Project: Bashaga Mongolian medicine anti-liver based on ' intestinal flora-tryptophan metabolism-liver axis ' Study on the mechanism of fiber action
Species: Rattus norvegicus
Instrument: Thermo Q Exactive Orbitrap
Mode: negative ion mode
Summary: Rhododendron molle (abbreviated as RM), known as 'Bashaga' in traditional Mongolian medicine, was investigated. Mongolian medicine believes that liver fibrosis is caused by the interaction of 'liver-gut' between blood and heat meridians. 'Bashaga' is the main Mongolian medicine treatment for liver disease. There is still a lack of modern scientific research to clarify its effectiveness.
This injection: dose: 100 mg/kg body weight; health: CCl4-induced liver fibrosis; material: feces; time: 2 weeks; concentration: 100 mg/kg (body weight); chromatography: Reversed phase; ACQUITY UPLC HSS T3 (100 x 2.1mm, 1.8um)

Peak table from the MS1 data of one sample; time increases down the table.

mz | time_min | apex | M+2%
209.9483 | 1.13 | 6.3e6 | 14
275.9057 | 1.13 | 1.2e6 | 9
134.8934 | 1.13 | 7.6e5 | -
272.9588 | 1.17 | 3.1e7 | 27
289.9488 | 1.17 | 1.8e7 | 26
158.9774 | 1.17 | 1.2e7 | 14
306.9390 | 1.17 | 1.1e7 | 26
386.9390 | 1.17 | 9.0e6 | -
288.9363 | 1.17 | 6.2e6 | 12
402.9163 | 1.17 | 4.9e6 | 28
244.9635 | 1.17 | 4.0e6 | 29
387.9401 | 1.17 | 4.0e6 | -
388.9362 | 1.17 | 3.8e6 | -
192.9580 | 1.17 | 3.8e6 | 14
175.9677 | 1.17 | 3.3e6 | 14
174.9551 | 1.17 | 2.7e6 | -
130.9824 | 1.17 | 2.4e6 | 16
261.9539 | 1.17 | 2.3e6 | 28
500.9192 | 1.17 | 1.7e6 | -
403.9290 | 1.17 | 1.6e6 | 42
278.9440 | 1.17 | 1.5e6 | 28
305.9263 | 1.17 | 1.5e6 | 14
159.9781 | 1.17 | 1.5e6 | -
262.9299 | 1.17 | 1.3e6 | 59
419.9068 | 1.17 | 1.2e6 | -
114.9874 | 1.17 | 1.2e6 | 13
358.9441 | 1.17 | 1.0e6 | -
418.8926 | 1.17 | 7.0e5 | -
279.9202 | 1.17 | 6.4e5 | -
276.9536 | 1.17 | 6.3e5 | -
304.9078 | 1.17 | 6.1e5 | 35
298.8834 | 1.17 | 5.9e5 | -
146.9600 | 1.17 | 5.5e5 | -
115.9194 | 1.27 | 3.3e6 | -
132.9222 | 1.27 | 5.8e5 | -
340.9460 | 1.27 | 5.7e5 | -
226.9654 | 1.31 | 3.9e6 | 14
112.9843 | 1.31 | 3.7e6 | -
294.9531 | 1.31 | 1.8e6 | -
378.9147 | 1.31 | 1.4e6 | -
310.9271 | 1.31 | 1.2e6 | -
264.9342 | 1.31 | 1.2e6 | -
248.9601 | 1.31 | 1.2e6 | -
394.8888 | 1.31 | 1.1e6 | -
362.9408 | 1.31 | 8.8e5 | -
128.9584 | 1.31 | 8.6e5 | -
180.9721 | 1.31 | 8.0e5 | -
332.9218 | 1.31 | 7.2e5 | -
243.9558 | 1.31 | 7.2e5 | -
348.8956 | 1.31 | 6.6e5 | -
242.9388 | 1.31 | 6.4e5 | -
280.9081 | 1.31 | 6.0e5 | -
129.9746 | 1.35 | 1.3e6 | -
146.9649 | 1.46 | 2.3e6 | -
132.0290 | 1.46 | 6.2e5 | -
260.0345 | 1.46 | 5.5e5 | -
255.8218 | 1.49 | 1.3e6 | -
257.8189 | 1.49 | 1.2e6 | -
219.8448 | 1.49 | 5.5e5 | -
146.0447 | 1.53 | 1.1e7 | 1
197.8071 | 1.53 | 7.8e6 | -
215.0321 | 1.53 | 3.2e6 | 31
226.0385 | 1.53 | 1.6e6 | 4
128.0341 | 1.53 | 1.3e6 | -
162.8380 | 1.53 | 1.2e6 | -
160.8409 | 1.53 | 1.1e6 | -
153.8674 | 1.53 | 9.7e5 | -
278.9811 | 1.53 | 8.4e5 | -
235.9414 | 1.53 | 7.8e5 | -
155.8645 | 1.53 | 6.2e5 | -
273.0380 | 1.53 | 5.9e5 | -
131.0813 | 1.56 | 4.1e6 | -
174.0874 | 1.56 | 3.8e6 | -
134.8934 | 1.56 | 3.7e6 | -
136.8904 | 1.56 | 1.2e6 | -
213.0067 | 1.56 | 1.1e6 | -
179.0551 | 1.56 | 1.0e6 | -
225.0068 | 1.56 | 9.8e5 | -
185.9857 | 1.56 | 8.9e5 | -
243.0176 | 1.56 | 8.1e5 | -
185.0116 | 1.56 | 7.4e5 | -
315.0139 | 1.56 | 6.8e5 | -
245.0428 | 1.56 | 6.6e5 | -
182.9959 | 1.56 | 5.5e5 | -
116.9272 | 1.60 | 7.1e6 | -
256.0591 | 1.60 | 1.8e6 | 31
227.0226 | 1.60 | 1.5e6 | 4
170.9959 | 1.60 | 9.6e5 | -
273.9103 | 1.63 | 1.3e6 | -
275.9072 | 1.63 | 8.4e5 | -
308.0986 | 1.67 | 1.2e6 | -
197.0117 | 1.67 | 9.0e5 | -
377.0855 | 1.67 | 5.9e5 | 25
185.0212 | 1.70 | 2.2e6 | -
283.0782 | 1.70 | 2.2e6 | -
404.1044 | 1.70 | 8.9e5 | -
119.0337 | 1.70 | 7.4e5 | -
341.1087 | 1.70 | 5.6e5 | -
209.0119 | 1.70 | 5.4e5 | -
181.0168 | 1.74 | 7.4e5 | -
